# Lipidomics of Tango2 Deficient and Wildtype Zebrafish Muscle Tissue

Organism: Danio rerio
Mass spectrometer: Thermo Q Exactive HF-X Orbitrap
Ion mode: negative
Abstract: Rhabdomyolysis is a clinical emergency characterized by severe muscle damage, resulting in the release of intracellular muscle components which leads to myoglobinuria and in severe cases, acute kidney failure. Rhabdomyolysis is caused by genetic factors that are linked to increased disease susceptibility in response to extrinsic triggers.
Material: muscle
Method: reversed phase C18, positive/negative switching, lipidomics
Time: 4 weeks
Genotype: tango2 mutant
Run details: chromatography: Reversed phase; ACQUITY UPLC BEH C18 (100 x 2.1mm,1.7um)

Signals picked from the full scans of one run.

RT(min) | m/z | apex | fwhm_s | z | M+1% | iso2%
13.38 | 864.5345 | 4.2e5 | 9 | - | - | -
13.38 | 563.5785 | 4.1e5 | 23 | - | - | -
13.38 | 867.0833 | 3.3e5 | 11 | - | - | -
13.38 | 787.7926 | 2.1e5 | 5 | - | - | -
13.38 | 737.5852 | 2.0e5 | 9 | - | - | -
13.40 | 1442.9268 | 4.6e5 | 34 | - | - | -
13.40 | 393.0159 | 2.3e5 | 7 | - | - | -
13.40 | 298.9934 | 2.0e5 | 39 | - | - | -
13.40 | 344.9968 | 2.0e5 | 36 | - | - | -
13.43 | 871.8505 | 5.6e5 | 7 | - | - | -
13.43 | 895.1355 | 2.8e5 | 12 | - | - | -
13.45 | 708.6532 | 1.7e6 | 11 | 1 | 70 | -
13.45 | 662.6469 | 1.3e6 | 12 | 1 | 51 | -
13.45 | 577.5944 | 1.2e6 | 15 | 1 | 32 | -
13.45 | 725.6433 | 4.0e5 | 39 | 1 | 50 | -
13.45 | 698.6248 | 4.0e5 | 7 | - | - | -
13.45 | 432.1237 | 2.9e5 | 56 | - | - | -
13.45 | 216.9890 | 2.5e5 | 43 | - | - | -
13.45 | 575.5787 | 2.5e5 | 16 | - | - | -
13.45 | 533.7994 | 2.3e5 | 19 | - | - | -
13.45 | 281.0023 | 1.7e5 | 13 | - | - | -
13.47 | 696.6522 | 1.8e6 | 5 | 1 | 49 | -
13.47 | 650.6471 | 1.7e6 | 5 | 1 | 33 | -
13.47 | 694.6738 | 1.4e6 | 12 | 1 | 52 | -
13.47 | 901.7397 | 6.1e5 | 5 | - | - | -
13.47 | 766.6961 | 3.6e5 | 5 | - | - | -
13.47 | 228.9893 | 2.8e5 | 9 | - | - | -
13.47 | 455.0134 | 2.1e5 | 17 | - | - | -
13.47 | 314.9872 | 1.9e5 | 19 | - | - | -
13.47 | 232.9317 | 1.9e5 | 9 | - | - | -
13.47 | 250.9943 | 1.6e5 | 9 | - | - | -
13.47 | 226.9711 | 1.5e5 | 8 | - | - | -
13.49 | 740.6790 | 7.5e5 | 7 | 1 | 45 | -
13.49 | 841.7194 | 4.9e5 | 12 | 1 | 56 | -
13.49 | 296.9964 | 2.0e5 | 21 | - | - | -
13.49 | 541.0283 | 2.0e5 | 9 | - | - | -
13.49 | 218.9873 | 1.5e5 | 20 | - | - | -
13.52 | 1443.9361 | 1.3e6 | 27 | 1 | 91 | -
13.52 | 910.7294 | 7.7e5 | 5 | - | - | -
13.52 | 964.7799 | 3.4e5 | 8 | - | - | -
